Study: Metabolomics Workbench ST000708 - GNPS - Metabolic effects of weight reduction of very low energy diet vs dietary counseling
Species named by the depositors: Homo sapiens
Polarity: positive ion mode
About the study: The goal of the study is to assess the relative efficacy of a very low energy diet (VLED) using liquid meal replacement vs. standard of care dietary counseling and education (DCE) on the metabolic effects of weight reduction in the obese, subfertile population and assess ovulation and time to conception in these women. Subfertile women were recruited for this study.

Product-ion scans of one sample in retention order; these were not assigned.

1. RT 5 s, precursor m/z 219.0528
mz,intensity
54.9889,7
71.9543,2
98.9760,100
158.9950,11
159.0072,2
159.0309,30
219.0544,4

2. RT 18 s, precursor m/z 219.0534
mz,intensity
54.9860,7
71.9509,2
98.9715,100
158.9894,15
159.0249,29

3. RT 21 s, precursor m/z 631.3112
mz,intensity
111.0394,10
155.0628,60
173.0726,58
208.0925,9
217.0966,100
261.1203,15
316.1361,11
327.1279,8
345.1385,21
389.1626,38
424.1844,10
433.1862,82
477.2090,29
527.7313,10
549.7448,11
558.7476,10
561.2267,15
604.7610,6
605.2521,24
613.7645,18
614.2537,9
622.7675,21

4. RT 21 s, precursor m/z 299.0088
mz,intensity
96.9533,4
104.9944,3
130.9381,6
135.0028,100
180.9792,4
186.9961,4
217.0058,8
217.1062,3
238.9374,3
243.0611,6
299.0078,57

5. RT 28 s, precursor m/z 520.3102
mz,intensity
88.0759,1
88.1130,49
520.3122,100

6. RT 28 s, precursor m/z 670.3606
mz,intensity
155.0681,3
173.0807,2
177.1046,1
217.1100,4
261.1276,3
284.1620,1
305.1552,2
345.1607,1
389.1837,6
389.2077,1
477.2289,6
477.2569,1
521.2721,10
565.2816,3
609.3168,5
653.3281,35
670.3527,100

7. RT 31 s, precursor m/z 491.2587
mz,intensity
59.0636,10
409.1607,100
414.2592,2
431.0184,4
431.1852,2
450.0963,3
491.2643,52

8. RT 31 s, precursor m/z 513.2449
mz,intensity
105.0728,3
127.0730,100
127.1216,2
189.1038,3
290.8762,5
348.8944,5
392.8878,5
451.1485,4
453.8882,6
513.2413,100

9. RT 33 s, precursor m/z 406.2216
mz,intensity
93.0699,2
105.0715,16
106.0741,9
121.0655,12
122.0686,6
123.0703,4
129.0557,3
147.0671,3
267.1198,3
268.1262,5
269.1273,8
371.1767,2
388.1802,2
389.1839,100

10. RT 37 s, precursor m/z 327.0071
mz,intensity
80.9751,9
98.9847,100
152.0609,3
153.0686,3
174.9900,45
250.9997,44
251.0490,3
267.0015,2
327.0042,81

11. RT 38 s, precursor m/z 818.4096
mz,intensity
119.0856,14
135.0798,2
267.1225,2
281.1335,6
387.1797,24
404.2059,12
415.2105,100
432.2370,39
818.4066,27

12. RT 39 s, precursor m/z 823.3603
mz,intensity
409.1626,16
437.1915,100
823.3650,30

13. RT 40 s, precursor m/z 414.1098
mz,intensity
88.1122,27
98.9848,35
208.9523,28
210.9510,24
318.9181,27
320.9165,61
353.9343,3
353.9525,5
396.9246,100
414.1150,4

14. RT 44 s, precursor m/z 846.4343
mz,intensity
119.0862,10
135.0788,3
281.1397,5
415.2113,100
432.2375,40
846.4427,39

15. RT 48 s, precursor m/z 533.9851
mz,intensity
100.1129,100
101.1174,2
102.0916,8
102.1297,43
533.9839,45

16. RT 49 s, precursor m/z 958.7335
mz,intensity
210.9305,2
266.8771,1
356.8755,4
358.8567,5
360.8511,2
526.8572,30
528.8568,67
530.8483,19
786.7538,2
914.7257,6
958.7321,100

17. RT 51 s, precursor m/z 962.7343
mz,intensity
172.8631,1
264.8669,2
266.8588,3
356.8772,2
358.8702,5
360.8639,5
452.8604,2
526.8441,1
528.8577,24
530.8516,49
531.8374,2
532.8116,2
532.8414,17
532.8715,4
534.8417,4
788.7171,2
790.7705,1
792.7542,2
900.7199,1
902.8201,2
918.7263,2
962.7271,100

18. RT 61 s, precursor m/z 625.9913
mz,intensity
83.0827,4
100.1125,87
102.1287,20
272.2818,3
443.8733,8
503.7936,4
503.9156,2
524.8738,20
623.9933,2
625.9920,100

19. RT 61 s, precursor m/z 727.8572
mz,intensity
172.9754,12
282.9446,11
392.9117,20
710.8242,100
727.8547,22

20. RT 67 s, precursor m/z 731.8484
mz,intensity
172.9754,11
174.9722,3
282.9436,5
284.9413,8
392.9176,3
394.9107,12
396.9066,5
604.8569,2
714.8187,100
731.8444,22

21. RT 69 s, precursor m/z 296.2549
mz,intensity
57.0728,2
88.0758,4
121.0287,3
149.0228,100
166.0081,14
184.0168,13
205.0859,14
222.0663,2
223.1034,4
240.0813,8
254.1496,5
279.1602,30
279.2200,2
296.2572,24

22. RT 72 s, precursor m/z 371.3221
mz,intensity
57.0804,3
59.0609,4
59.0673,6
71.0870,4
83.0472,3
88.1139,100
95.0902,2
101.0584,6
111.0421,2
129.0527,21
129.0630,5
147.0618,3
163.0867,4
241.1774,3
250.9707,2
259.1847,6
259.1984,8
271.9376,12
311.0869,6
354.3636,4
355.0720,5
371.3268,72

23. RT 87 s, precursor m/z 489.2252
mz,intensity
103.0594,6
105.0712,51
119.0483,17
211.0571,5
265.1041,9
293.1033,3
324.8476,7
368.9699,3
369.1597,28
428.8990,15
472.3438,31
489.2209,100

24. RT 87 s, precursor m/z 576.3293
mz,intensity
88.1134,32
133.0824,1
300.2933,3
447.2625,2
489.2299,5
496.4145,8
516.1895,1
558.9703,1
559.3705,5
574.4645,1
576.3290,100

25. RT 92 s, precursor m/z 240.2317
mz,intensity
73.0300,3
84.0820,3
85.0413,51
85.0818,5
98.9648,3
114.0356,4
115.0173,7
127.0868,100
149.0228,14
153.0709,4
155.0815,6
155.1178,4
157.9753,14
177.0523,4
179.9831,4
180.0807,3
180.9755,7
198.0874,14
198.1231,11
205.1181,3
223.1068,8
240.2303,43

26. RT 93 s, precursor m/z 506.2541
mz,intensity
88.1104,3
105.0705,19
111.0466,2
119.0497,9
121.0683,3
129.0540,6
143.0819,2
249.1131,18
263.0925,2
293.1020,6
341.9284,3
369.1750,19
383.1541,4
385.9024,4
385.9745,4
489.2221,100
489.2699,5
506.2544,18

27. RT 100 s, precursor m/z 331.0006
mz,intensity
91.0551,21
91.0606,13
92.0645,11
98.9833,100
149.0181,12
150.0307,21
174.9905,15
176.9909,52
206.0748,2
252.9922,19
253.0007,3
254.9914,17
271.0482,8
271.9459,3
314.1499,41
331.0019,71

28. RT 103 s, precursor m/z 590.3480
mz,intensity
88.1137,29
119.0895,1
146.9884,1
327.3006,3
473.2487,2
493.4387,2
503.2484,1
510.4200,1
532.3338,11
590.3457,100

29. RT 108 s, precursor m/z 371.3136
mz,intensity
57.0728,14
59.0631,52
88.1111,15
101.0584,19
102.1311,16
111.0486,6
129.0546,51
147.0630,33
241.1639,13
241.1716,21
250.9548,21
259.1947,26
281.0560,14
310.8925,19
311.1265,10
312.2516,14
336.3390,20
353.1954,15
354.2366,32
354.2957,76
355.0769,52
371.3184,100

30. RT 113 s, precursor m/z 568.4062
mz,intensity
104.1076,2
184.0728,12
492.3432,7
510.3545,100
568.4044,14

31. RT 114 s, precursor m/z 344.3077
mz,intensity
58.0690,4
98.9856,11
152.0629,3
153.0684,1
174.9913,6
215.0235,2
228.0977,1
233.0327,2
250.9995,9
251.0431,2
268.2988,14
327.0073,17
327.0756,54
327.2199,2
344.3073,100

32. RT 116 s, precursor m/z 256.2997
mz,intensity
57.0740,1
59.0523,2
71.0898,2
89.0609,1
98.0082,1
105.0340,5
113.9514,7
117.0909,1
127.0850,2
133.0789,1
144.1772,6
144.1895,1
154.9765,10
163.0751,8
195.9683,4
214.0736,1
214.1551,1
239.1235,3
239.1412,12
239.1627,1
256.2993,100

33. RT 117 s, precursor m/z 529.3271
mz,intensity
86.0983,1
104.1067,10
162.9477,1
184.0702,1
192.9523,1
236.9850,1
240.0983,2
286.9320,1
290.9286,1
316.9476,1
327.2902,3
351.6515,1
433.2015,2
433.2723,2
445.2036,6
489.2362,1
492.2783,6
492.3410,15
499.7787,3
499.7970,3
527.6539,2
529.3255,100

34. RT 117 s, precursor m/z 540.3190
mz,intensity
104.1048,6
203.0090,3
262.0836,2
445.2141,10
532.3469,5
540.3149,100

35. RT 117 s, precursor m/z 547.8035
mz,intensity
203.0000,6
203.0131,4
206.0540,6
430.1534,15
489.2313,17
507.2237,6
507.2491,6
546.0609,10
547.8013,100

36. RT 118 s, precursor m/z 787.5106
mz,intensity
104.1080,3
327.2850,4
473.2657,28
474.2656,14
532.3366,100
533.3378,38
624.1817,3
707.2950,3
727.3016,4
787.5157,23

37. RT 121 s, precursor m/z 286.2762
mz,intensity
57.0730,2
72.0465,2
240.2686,4
251.2013,2
258.2788,54
268.2635,24
269.2114,3
286.2737,100

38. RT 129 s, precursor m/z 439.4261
mz,intensity
88.1133,74
214.9529,15
256.9688,2
319.0052,5
319.2105,9
352.3182,4
376.3198,2
379.2304,3
422.3594,4
439.4255,100

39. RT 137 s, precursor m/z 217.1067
mz,intensity
54.9876,17
83.0464,14
98.9760,100
111.0453,10
113.9480,4
113.9548,6
114.9169,3
114.9528,10
115.9617,8
156.9775,7
157.0180,22
157.0358,19
173.0826,7
175.1443,2
198.9286,8
199.0919,9
200.0968,29

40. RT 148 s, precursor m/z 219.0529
mz,intensity
54.9888,7
71.9536,3
98.9759,100
158.9954,18
159.0332,31
203.1460,2

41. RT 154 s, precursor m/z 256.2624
mz,intensity
59.0530,4
77.0410,3
84.0835,2
85.0409,3
88.0779,2
102.0935,2
105.0338,15
113.9511,21
113.9893,2
127.0872,7
131.9624,2
133.0868,2
154.9768,36
155.0113,3
163.0754,45
195.9531,9
196.0026,6
197.0922,2
214.1547,5
215.0340,3
239.1366,40
256.2633,100

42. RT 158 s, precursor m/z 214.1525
mz,intensity
69.9643,6
71.9444,4
85.0409,15
99.0976,7
102.0908,5
113.0326,63
113.0498,18
113.9507,30
127.0839,21
127.1030,5
128.0953,16
154.9890,3
155.0828,89
172.1113,12
172.9424,6
172.9846,37
195.9883,7
197.0617,3
197.0862,27
197.1296,85
197.1526,23
214.1518,100

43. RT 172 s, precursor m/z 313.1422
mz,intensity
65.0422,2
91.0554,80
121.0284,3
149.0234,100
192.9259,5
205.0853,29
239.0748,4
313.1450,33

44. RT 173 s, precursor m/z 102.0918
mz,intensity
58.0678,2
60.0476,100
60.0840,14
102.0928,65

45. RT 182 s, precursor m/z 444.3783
mz,intensity
59.0635,100
133.0900,10
175.9245,16
277.2208,14
310.2136,52
315.1831,13
324.2199,15
427.2981,4
427.3083,28
427.3281,4
427.3671,11

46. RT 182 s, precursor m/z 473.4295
mz,intensity
88.1129,100
413.2530,5
413.2719,10

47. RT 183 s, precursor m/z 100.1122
mz,intensity
53.0422,5
55.0579,100
58.0699,3
83.0875,84
100.1145,97

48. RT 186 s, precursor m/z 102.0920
mz,intensity
58.0681,2
60.0473,100
60.0832,13
102.0928,65

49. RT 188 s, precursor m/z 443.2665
mz,intensity
130.9323,3
174.9247,2
179.1113,3
256.9408,3
309.2099,100
322.9627,2
339.0073,12
383.0048,2
383.2417,17
383.2783,3
443.2649,68

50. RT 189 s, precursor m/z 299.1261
mz,intensity
57.0714,3
96.9509,8
98.9758,2
130.9381,59
153.0106,5
180.9843,3
181.0042,4
186.9991,100
216.9516,2
243.0652,24

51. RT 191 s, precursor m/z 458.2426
mz,intensity
113.9508,2
143.9597,2
157.9756,5
169.9799,2
187.9940,4
205.9994,27
322.1738,5
324.1838,75
327.2868,28
384.2034,3
398.2016,3
398.2247,4
398.2490,6
440.2303,31
458.2444,100

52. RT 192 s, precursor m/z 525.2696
mz,intensity
213.0033,6
391.2111,23
405.2250,3
465.2466,100
525.2642,31

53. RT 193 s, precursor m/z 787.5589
mz,intensity
309.2088,23
383.2455,7
401.2545,5
443.2647,83
635.4880,10
653.4993,7
695.5100,3
727.5332,35
787.5544,100

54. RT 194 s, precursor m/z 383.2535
mz,intensity
202.9724,2
309.2084,56
309.2242,23
323.2287,26
383.2512,100

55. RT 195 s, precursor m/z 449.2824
mz,intensity
59.0625,8
104.9915,8
315.2323,10
367.2812,100
375.2513,2
389.2660,38
449.2774,47

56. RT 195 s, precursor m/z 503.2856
mz,intensity
309.2100,65
323.2279,3
383.2462,12
443.2666,100
503.2903,6

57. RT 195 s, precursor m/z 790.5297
mz,intensity
184.0710,1
309.2136,15
383.2480,3
401.2507,2
446.2413,54
635.4858,2
727.5425,6
728.5352,2
729.5336,1
730.5427,4
788.7529,1
790.5331,100

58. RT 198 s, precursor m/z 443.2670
mz,intensity
130.9338,5
174.9265,2
280.9590,2
309.2091,100
323.2271,9
328.2944,3
339.0004,14
365.2490,3
382.9974,2
383.0196,2
383.2429,17
443.2645,89

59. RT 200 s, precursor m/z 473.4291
mz,intensity
88.0759,3
88.1132,92
413.2627,39
473.4231,100

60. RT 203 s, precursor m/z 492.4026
mz,intensity
100.1134,5
102.1282,100
149.0234,5
251.0461,20
307.1075,27
325.2181,3
363.1713,60
369.0104,2
391.2853,4
411.0916,5
419.2341,42
475.2949,80
492.4003,65

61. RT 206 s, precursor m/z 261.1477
mz,intensity
98.9763,100
99.9753,22
139.9990,30
140.9642,12
141.0149,16
141.0361,6
158.9996,13
159.0263,4
159.9639,13
159.9995,4
160.0324,38
200.9328,24
201.0589,33
226.1536,15

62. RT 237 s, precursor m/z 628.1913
mz,intensity
73.0475,3
207.0305,9
223.0619,23
241.0746,4
266.9967,21
281.0508,21
297.0810,6
341.0154,20
355.0673,86
371.0996,100
429.0856,16
445.1214,24
593.1587,5
611.1710,5
628.1929,65

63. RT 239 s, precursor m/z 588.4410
mz,intensity
111.0443,3
129.0550,5
183.1022,2
201.1104,12
313.2366,100
331.2441,3
441.2869,7
459.3047,2
571.4216,37
588.4413,74
